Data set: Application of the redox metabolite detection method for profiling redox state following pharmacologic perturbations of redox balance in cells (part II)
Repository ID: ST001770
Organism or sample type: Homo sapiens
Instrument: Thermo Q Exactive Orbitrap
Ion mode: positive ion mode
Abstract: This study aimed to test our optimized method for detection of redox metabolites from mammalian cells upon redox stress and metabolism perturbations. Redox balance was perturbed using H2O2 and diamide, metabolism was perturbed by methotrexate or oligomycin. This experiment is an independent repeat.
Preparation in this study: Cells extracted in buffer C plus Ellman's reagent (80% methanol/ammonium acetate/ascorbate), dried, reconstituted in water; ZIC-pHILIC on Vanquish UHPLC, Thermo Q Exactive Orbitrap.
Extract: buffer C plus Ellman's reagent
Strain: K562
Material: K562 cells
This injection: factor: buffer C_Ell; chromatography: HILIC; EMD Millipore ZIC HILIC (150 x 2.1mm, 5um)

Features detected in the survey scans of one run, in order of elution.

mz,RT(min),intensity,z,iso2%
660.909,10.70,1.1e5,-,-
700.918,10.70,1.0e5,-,-
278.063,10.70,1.0e5,-,-
504.962,10.70,1.0e5,-,-
602.941,10.70,8.7e4,-,-
265.008,10.70,7.9e4,-,-
400.900,10.70,6.9e4,-,-
290.145,10.70,6.5e4,-,-
680.721,10.70,6.2e4,-,-
217.082,10.70,4.8e4,-,-
166.107,10.70,4.7e4,-,-
109.028,10.74,5.6e5,-,-
430.861,10.74,5.6e5,-,-
500.023,10.74,3.8e5,-,-
357.055,10.74,3.6e5,-,-
134.027,10.74,1.9e5,-,-
278.994,10.74,1.3e5,-,-
212.084,10.74,1.3e5,-,-
528.839,10.74,1.2e5,-,-
332.884,10.74,1.2e5,-,-
376.970,10.74,1.2e5,-,-
402.977,10.74,1.1e5,-,-
280.989,10.74,9.4e4,-,-
88.021,10.74,7.8e4,-,-
504.979,10.74,6.1e4,-,-
181.070,10.78,1.0e6,-,-
248.087,10.78,7.3e5,1,-
184.049,10.78,6.6e5,-,-
171.005,10.78,5.6e5,-,-
192.987,10.78,3.5e5,-,-
389.131,10.78,3.2e5,-,-
192.050,10.78,3.0e5,-,-
210.061,10.78,2.1e5,-,-
233.113,10.78,1.9e5,-,-
256.927,10.78,1.7e5,-,-
667.121,10.78,1.4e5,-,-
163.060,10.78,1.3e5,-,-
416.872,10.78,1.2e5,-,-
298.992,10.78,1.1e5,-,-
190.034,10.78,1.1e5,-,-
512.948,10.78,1.1e5,-,-
414.005,10.78,1.1e5,-,-
224.072,10.78,1.0e5,-,-
81.033,10.78,9.4e4,-,-
304.161,10.78,8.7e4,-,-
160.042,10.78,8.6e4,-,-
483.104,10.78,8.2e4,-,-
400.243,10.78,7.9e4,-,-
231.061,10.78,7.2e4,-,-
147.168,10.78,6.6e4,-,-
377.010,10.78,5.6e4,-,-
261.036,10.81,9.1e5,-,-
120.065,10.81,4.9e5,-,-
313.029,10.81,4.5e5,-,-
225.015,10.81,3.5e5,-,-
184.080,10.81,2.9e5,-,-
346.040,10.81,2.6e5,-,-
170.057,10.81,2.5e5,-,-
127.039,10.81,2.4e5,-,-
231.011,10.81,2.2e5,-,-
145.049,10.81,2.0e5,-,-
368.063,10.81,2.0e5,-,-
174.039,10.81,2.0e5,-,-
469.049,10.81,1.8e5,-,-
240.142,10.81,1.8e5,-,-
194.117,10.81,1.8e5,-,-
854.119,10.81,1.5e5,-,-
299.037,10.81,1.4e5,-,-
212.104,10.81,1.0e5,-,-
180.086,10.81,9.9e4,-,-
182.081,10.81,9.6e4,-,-
156.042,10.81,9.4e4,-,-
262.139,10.81,9.3e4,-,-
233.026,10.81,9.3e4,-,-
260.196,10.81,8.6e4,-,-
414.970,10.81,8.4e4,-,-
337.030,10.81,7.6e4,-,-
113.107,10.81,7.1e4,-,-
158.081,10.81,6.8e4,-,-
193.133,10.81,6.3e4,-,-
214.047,10.81,6.1e4,-,-
282.221,10.81,5.7e4,-,-
529.986,10.85,1.0e6,-,-
104.070,10.85,6.7e5,-,-
184.082,10.85,4.1e5,-,-
360.139,10.85,3.7e5,-,-
247.047,10.85,3.4e5,-,-
132.065,10.85,3.1e5,-,-
277.055,10.85,2.2e5,-,-
322.112,10.85,2.1e5,-,-
112.050,10.85,2.1e5,-,-
747.907,10.85,2.0e5,-,-
420.318,10.85,2.0e5,-,-
730.069,10.85,1.7e5,-,-
226.128,10.85,1.6e5,-,-
212.105,10.85,1.6e5,-,-
295.149,10.85,1.2e5,-,-
86.060,10.85,1.0e5,-,-
166.086,10.85,9.5e4,-,-
252.997,10.85,9.4e4,-,-
150.055,10.85,8.8e4,-,-
248.031,10.85,8.5e4,-,-
414.059,10.85,6.5e4,-,-
725.925,10.88,9.8e5,1,19
710.034,10.88,8.5e5,1,21
741.903,10.88,3.5e5,-,-
768.031,10.88,2.3e5,-,-
396.091,10.88,2.3e5,-,-
226.180,10.88,2.2e5,-,-
260.044,10.88,2.0e5,-,-
954.060,10.88,1.9e5,-,-
219.005,10.88,1.8e5,-,-
772.486,10.88,1.4e5,-,-
237.015,10.88,1.4e5,-,-
137.059,10.88,1.3e5,-,-
291.047,10.88,1.1e5,-,-
158.096,10.88,9.5e4,-,-
410.122,10.88,9.3e4,-,-
244.066,10.88,8.7e4,-,-
301.070,10.88,8.2e4,-,-
746.096,10.88,8.1e4,-,-
100.076,10.88,7.6e4,-,-
260.087,10.88,7.3e4,-,-
276.155,10.88,7.0e4,-,-
691.067,10.88,6.7e4,-,-
287.221,10.88,6.0e4,-,-
301.016,10.88,5.7e4,-,-
308.091,10.88,4.9e4,-,-
310.113,10.88,4.9e4,-,-
627.948,10.92,1.2e6,1,17
397.164,10.92,1.0e6,1,-
508.041,10.92,4.3e5,-,-
508.033,10.92,4.0e5,-,-
137.065,10.92,2.9e5,-,-
726.012,10.92,2.0e5,-,-
553.060,10.92,1.8e5,-,-
336.105,10.92,1.8e5,-,-
212.087,10.92,1.2e5,-,-
213.094,10.92,1.2e5,-,-
426.102,10.92,1.1e5,-,-
328.011,10.92,1.0e5,-,-
205.154,10.92,9.9e4,-,-
719.089,10.92,9.5e4,-,-
119.035,10.92,8.7e4,-,-
935.030,10.92,8.7e4,-,-
250.188,10.92,7.7e4,-,-
159.076,10.92,5.9e4,-,-
546.999,10.96,4.0e5,1,-
205.082,10.96,3.5e5,-,-
643.925,10.96,2.7e5,-,-
463.097,10.96,1.2e5,-,-
177.957,10.96,1.0e5,-,-
560.924,10.96,9.3e4,-,-
525.029,10.96,8.7e4,-,-
139.018,10.96,8.4e4,-,-
126.999,10.96,7.2e4,-,-
250.093,10.96,7.2e4,-,-
265.179,10.96,7.1e4,-,-
284.098,10.96,6.1e4,-,-
136.931,10.96,5.2e4,-,-
155.106,10.96,4.8e4,-,-
545.949,10.99,7.2e5,-,-
586.975,10.99,2.4e5,-,-
123.040,10.99,1.3e5,-,-
567.969,10.99,1.3e5,-,-
184.086,10.99,1.1e5,-,-
761.586,10.99,1.1e5,-,-
203.006,10.99,8.5e4,-,-
131.162,10.99,6.6e4,-,-
399.250,10.99,5.9e4,-,-
508.313,10.99,5.8e4,-,-
193.133,10.99,5.2e4,-,-
262.050,11.03,3.1e5,-,-
97.991,11.03,1.9e5,-,-
212.084,11.03,1.7e5,-,-
339.344,11.03,1.5e5,-,-
551.952,11.03,1.3e5,-,-
428.275,11.03,1.2e5,-,-
241.154,11.03,1.1e5,-,-
266.088,11.03,9.8e4,-,-
325.143,11.03,8.9e4,-,-
383.217,11.03,5.7e4,-,-
166.107,11.03,5.2e4,-,-
611.182,11.03,4.7e4,-,-
188.175,11.06,6.3e5,1,-
298.114,11.06,3.3e5,-,-
268.103,11.06,2.1e5,-,-
187.126,11.06,1.7e5,-,-
158.027,11.06,1.2e5,-,-
281.099,11.06,1.2e5,-,-
421.335,11.06,1.1e5,-,-
737.993,11.06,9.9e4,-,-
215.094,11.06,8.0e4,-,-
448.363,11.06,7.6e4,-,-
169.133,11.06,7.4e4,-,-
364.171,11.06,7.3e4,-,-
464.373,11.06,6.9e4,-,-
950.931,11.06,6.5e4,-,-
177.113,11.06,5.3e4,-,-
174.992,11.06,5.0e4,-,-
198.112,11.06,4.7e4,-,-
176.037,11.10,1.1e6,-,-
912.003,11.10,5.1e5,1,-
567.061,11.10,4.2e5,1,-
274.014,11.10,3.6e5,-,-
809.010,11.10,2.9e5,-,-
226.055,11.10,2.8e5,-,-
97.029,11.10,1.8e5,-,-
184.083,11.10,1.7e5,-,-
360.149,11.10,8.3e4,-,-
292.981,11.10,8.3e4,-,-
307.032,11.10,7.9e4,-,-
195.977,11.10,7.0e4,-,-
225.196,11.10,5.2e4,-,-
174.128,11.10,4.6e4,-,-
223.063,11.10,4.6e4,-,-
589.043,11.14,8.9e5,1,-
366.096,11.14,2.4e5,-,-
426.991,11.14,1.9e5,-,-
158.154,11.14,1.6e5,-,-
319.113,11.14,1.4e5,-,-
254.086,11.14,1.3e5,-,-
274.971,11.14,1.2e5,-,-
313.111,11.14,9.6e4,-,-
113.107,11.14,7.9e4,-,-
502.986,11.14,7.1e4,-,-
358.233,11.14,6.6e4,-,-
238.180,11.14,6.5e4,-,-
753.969,11.14,6.3e4,-,-
612.118,11.14,6.2e4,-,-
365.206,11.14,5.1e4,-,-
123.117,11.14,5.0e4,-,-
384.402,11.14,4.7e4,-,-
308.090,11.16,6.2e4,-,-
529.986,11.17,8.0e5,-,-
191.066,11.17,5.0e5,-,-
538.083,11.17,2.8e5,1,-
231.011,11.17,2.2e5,-,-
611.024,11.17,1.8e5,-,-
151.096,11.17,1.2e5,-,-
786.598,11.17,8.0e4,-,-
166.107,11.17,7.0e4,-,-
106.086,11.17,5.4e4,-,-
303.047,11.21,1.0e6,1,-
300.107,11.21,8.5e5,1,-
744.082,11.21,4.5e5,1,-
190.107,11.21,3.8e5,-,-
138.055,11.21,2.5e5,-,-
364.065,11.21,2.4e5,-,-
282.096,11.21,2.2e5,-,-
372.544,11.21,2.2e5,2,-
551.967,11.21,1.2e5,-,-
321.057,11.21,1.0e5,-,-
431.384,11.21,8.9e4,-,-
366.115,11.21,7.8e4,-,-
332.330,11.21,6.8e4,-,-
120.044,11.21,6.0e4,-,-
177.091,11.21,4.7e4,-,-
343.039,11.24,2.8e5,-,-
233.124,11.24,2.0e5,-,-
172.060,11.24,1.0e5,-,-
163.075,11.24,8.3e4,-,-
849.071,11.24,8.0e4,-,-
451.096,11.24,7.4e4,-,-
409.183,11.24,7.1e4,-,-
334.124,11.24,7.1e4,-,-
290.268,11.24,5.9e4,-,-
130.086,11.24,5.8e4,-,-
306.094,11.28,3.8e5,-,-
768.031,11.28,2.5e5,-,-
333.057,11.28,2.4e5,-,-
228.195,11.28,1.8e5,-,-
378.186,11.28,1.7e5,-,-
146.980,11.28,1.4e5,-,-
285.199,11.28,1.1e5,-,-
665.038,11.28,9.2e4,-,-
364.099,11.28,7.5e4,-,-
290.123,11.28,7.2e4,-,-
220.133,11.28,6.8e4,-,-
90.055,11.28,5.4e4,-,-
167.106,11.28,4.8e4,-,-
243.026,11.32,1.1e6,1,-
261.036,11.32,1.0e6,1,-
207.005,11.32,7.5e5,1,-
427.094,11.32,7.1e5,1,-
631.170,11.32,6.6e5,1,-
278.063,11.32,5.4e5,-,-
521.066,11.32,4.8e5,-,-
408.161,11.32,4.4e5,1,-
287.087,11.32,3.6e5,-,-
543.049,11.32,3.3e5,-,-
98.984,11.32,3.0e5,-,-
587.109,11.32,2.9e5,-,-
790.012,11.32,2.1e5,1,-
402.977,11.32,1.9e5,-,-
158.045,11.32,1.4e5,-,-
488.163,11.32,9.8e4,-,-
269.076,11.32,8.4e4,-,-
351.068,11.32,7.8e4,-,-
503.056,11.32,7.5e4,-,-
241.081,11.32,6.3e4,-,-
88.039,11.32,5.5e4,-,-
261.242,11.32,4.6e4,-,-
343.053,11.35,3.5e5,-,-
305.000,11.35,1.9e5,-,-
260.052,11.35,1.2e5,-,-
565.030,11.35,1.1e5,-,-
475.203,11.35,1.1e5,-,-
177.050,11.35,1.1e5,-,-
449.077,11.35,9.4e4,-,-
538.165,11.35,9.0e4,-,-
298.992,11.35,8.9e4,-,-
490.993,11.35,7.4e4,-,-
145.049,11.35,6.9e4,-,-
362.119,11.35,6.7e4,-,-
134.045,11.35,6.2e4,-,-
100.076,11.35,6.1e4,-,-
129.066,11.35,6.0e4,-,-
399.346,11.35,5.3e4,-,-
221.149,11.35,5.1e4,-,-
424.959,11.35,4.8e4,-,-
551.952,11.35,4.7e4,-,-
484.276,11.39,8.4e5,1,-
469.011,11.39,8.1e4,-,-
90.091,11.39,6.3e4,-,-
278.202,11.39,5.8e4,-,-
576.410,11.39,5.7e4,-,-
391.043,11.39,4.9e4,-,-
310.310,11.39,4.8e4,-,-
230.175,11.39,4.7e4,-,-
187.000,11.43,8.0e5,-,-
370.073,11.43,4.2e5,-,-
140.995,11.43,3.3e5,-,-
383.399,11.43,1.9e5,-,-
244.190,11.43,1.1e5,-,-
253.102,11.43,7.4e4,-,-
373.552,11.43,6.8e4,-,-
251.185,11.43,6.4e4,-,-
265.008,11.43,6.0e4,-,-
193.133,11.43,5.7e4,-,-
746.097,11.46,5.1e5,1,8
208.982,11.46,4.3e5,-,-
404.025,11.46,2.9e5,-,-
243.073,11.46,2.4e5,-,-
290.145,11.46,2.2e5,-,-
230.964,11.46,1.8e5,-,-
340.267,11.46,1.8e5,-,-
204.147,11.46,1.0e5,-,-
372.066,11.46,6.4e4,-,-
198.128,11.46,5.3e4,-,-
215.094,11.46,4.8e4,-,-
442.146,11.50,7.0e5,1,-
304.161,11.50,3.0e5,-,-
295.093,11.50,2.0e5,-,-
464.128,11.50,1.1e5,-,-
768.078,11.50,1.0e5,-,-
276.155,11.50,9.9e4,-,-
291.082,11.50,9.1e4,-,-
450.018,11.50,8.4e4,-,-
336.139,11.50,8.1e4,-,-
395.122,11.50,7.4e4,-,-
203.140,11.50,6.7e4,-,-
328.940,11.50,6.4e4,-,-
368.063,11.50,6.4e4,-,-
323.068,11.54,1.5e5,-,-
263.087,11.54,1.4e5,-,-
206.055,11.54,1.3e5,-,-
252.992,11.54,1.1e5,-,-
372.951,11.54,6.9e4,-,-
177.957,11.54,6.5e4,-,-
350.922,11.54,6.2e4,-,-
125.036,11.54,5.4e4,-,-
649.932,11.54,5.3e4,-,-
394.145,11.54,4.8e4,-,-
645.130,11.57,3.6e5,1,-
262.906,11.57,2.6e5,-,-
705.938,11.57,1.5e5,-,-
181.008,11.57,1.4e5,-,-
382.865,11.57,8.3e4,-,-
265.055,11.57,6.8e4,-,-
667.112,11.57,6.1e4,-,-
227.175,11.57,5.3e4,-,-
261.120,11.57,5.2e4,-,-
142.948,11.61,5.9e5,-,-
192.050,11.61,2.2e5,-,-
380.857,11.61,8.3e4,-,-
300.891,11.61,5.5e4,-,-
354.866,11.61,5.2e4,-,-
158.081,11.61,4.8e4,-,-
617.947,11.65,2.5e5,-,-
340.080,11.65,2.1e5,-,-
164.930,11.65,1.2e5,-,-
257.153,11.65,8.5e4,-,-
262.139,11.65,7.6e4,-,-
240.924,11.65,7.2e4,-,-
452.843,11.65,4.9e4,-,-
209.153,11.65,4.7e4,-,-
618.073,11.68,2.2e5,-,-
617.697,11.68,7.1e4,-,-
205.154,11.72,6.3e5,1,6
